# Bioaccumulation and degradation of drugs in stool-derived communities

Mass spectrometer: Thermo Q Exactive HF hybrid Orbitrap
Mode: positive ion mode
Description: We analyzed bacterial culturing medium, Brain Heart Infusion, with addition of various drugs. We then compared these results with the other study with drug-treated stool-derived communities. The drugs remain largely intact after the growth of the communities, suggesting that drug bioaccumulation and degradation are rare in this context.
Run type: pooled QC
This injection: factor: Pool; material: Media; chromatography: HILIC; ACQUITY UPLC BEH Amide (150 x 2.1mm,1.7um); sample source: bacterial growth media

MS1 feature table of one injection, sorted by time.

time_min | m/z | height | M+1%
1.72 | 101.034 | 3.4e5 | -
1.72 | 458.062 | 8.9e5 | -
1.72 | 60.081 | 8.7e5 | -
1.72 | 144.113 | 6.9e5 | -
1.72 | 67.276 | 6.2e5 | -
1.72 | 193.064 | 4.7e5 | -
1.72 | 230.129 | 4.7e5 | -
1.72 | 109.023 | 3.9e5 | -
1.72 | 113.071 | 3.8e5 | -
1.73 | 269.101 | 4.6e6 | -
1.73 | 67.026 | 3.8e6 | -
1.73 | 114.088 | 3.3e6 | -
1.73 | 128.107 | 2.9e6 | -
1.73 | 589.120 | 1.6e6 | -
1.73 | 350.156 | 1.3e6 | -
1.73 | 136.076 | 1.2e6 | -
1.73 | 213.087 | 9.0e5 | -
1.73 | 157.078 | 8.3e5 | -
1.73 | 319.162 | 8.0e5 | -
1.73 | 423.191 | 7.9e5 | -
1.73 | 72.042 | 5.7e5 | -
1.73 | 364.053 | 5.1e5 | -
1.73 | 185.128 | 4.8e5 | -
1.73 | 115.123 | 4.0e5 | -
1.73 | 283.202 | 3.7e5 | -
1.73 | 180.102 | 3.4e5 | -
1.73 | 369.032 | 3.4e5 | -
1.73 | 160.108 | 1.8e6 | -
1.73 | 467.200 | 1.2e6 | -
1.73 | 141.000 | 9.8e5 | -
1.73 | 201.087 | 9.1e5 | -
1.73 | 296.033 | 8.4e5 | -
1.73 | 534.104 | 5.5e5 | -
1.74 | 381.163 | 4.9e6 | 16
1.74 | 223.144 | 4.7e6 | 16
1.74 | 215.093 | 4.5e6 | -
1.74 | 229.097 | 1.3e6 | -
1.74 | 158.027 | 1.2e6 | -
1.74 | 197.129 | 8.7e5 | -
1.74 | 130.159 | 6.2e5 | -
1.74 | 213.135 | 4.5e5 | -
1.75 | 83.061 | 4.5e6 | -
1.75 | 368.029 | 3.4e6 | -
1.75 | 522.103 | 2.2e6 | 27
1.75 | 113.726 | 1.2e6 | -
1.75 | 245.128 | 9.1e5 | -
1.75 | 186.124 | 7.1e5 | -
1.75 | 309.228 | 6.0e5 | -
1.75 | 67.277 | 5.7e5 | -
1.75 | 230.144 | 4.4e6 | -
1.75 | 363.050 | 2.7e6 | -
1.75 | 195.161 | 8.2e5 | -
1.75 | 213.991 | 7.3e5 | -
1.75 | 89.060 | 6.3e5 | -
1.75 | 124.076 | 6.3e5 | -
1.75 | 150.058 | 5.2e5 | -
1.75 | 92.037 | 4.9e5 | -
1.75 | 125.107 | 4.9e5 | -
1.76 | 100.112 | 2.5e6 | -
1.76 | 435.082 | 2.3e6 | -
1.76 | 635.162 | 7.5e5 | -
1.76 | 100.087 | 5.6e5 | -
1.76 | 110.522 | 5.4e5 | -
1.77 | 440.109 | 1.7e6 | -
1.77 | 116.144 | 2.2e6 | -
1.77 | 216.086 | 1.8e6 | -
1.77 | 269.186 | 1.1e6 | -
1.77 | 136.048 | 1.0e6 | -
1.77 | 327.050 | 9.0e5 | -
1.77 | 261.144 | 7.8e5 | -
1.77 | 158.081 | 5.2e5 | -
1.77 | 130.050 | 4.8e5 | -
1.78 | 255.017 | 1.3e6 | -
1.78 | 85.085 | 7.5e5 | -
1.79 | 89.507 | 6.6e5 | -
1.79 | 102.092 | 4.2e6 | -
1.79 | 89.042 | 4.0e6 | -
1.79 | 106.069 | 3.2e6 | -
1.79 | 103.809 | 1.4e6 | -
1.79 | 292.129 | 9.4e5 | -
1.79 | 170.129 | 7.3e5 | -
1.80 | 103.810 | 2.9e6 | 23
1.80 | 312.192 | 1.8e6 | -
1.80 | 104.407 | 1.4e6 | -
1.80 | 127.087 | 9.4e5 | -
1.80 | 181.988 | 7.3e5 | -
1.80 | 224.012 | 4.3e5 | -
1.80 | 81.034 | 2.9e6 | -
1.80 | 304.165 | 7.0e5 | -
1.80 | 168.121 | 7.0e5 | -
1.81 | 104.405 | 3.2e6 | -
1.82 | 207.207 | 2.9e6 | -
1.82 | 60.081 | 1.6e6 | -
1.82 | 435.221 | 1.1e6 | -
1.82 | 247.119 | 8.3e5 | -
1.82 | 188.128 | 3.8e6 | -
1.82 | 142.123 | 1.1e6 | -
1.82 | 148.114 | 6.8e5 | -
1.82 | 160.054 | 3.9e5 | -
1.82 | 427.255 | 3.5e5 | -
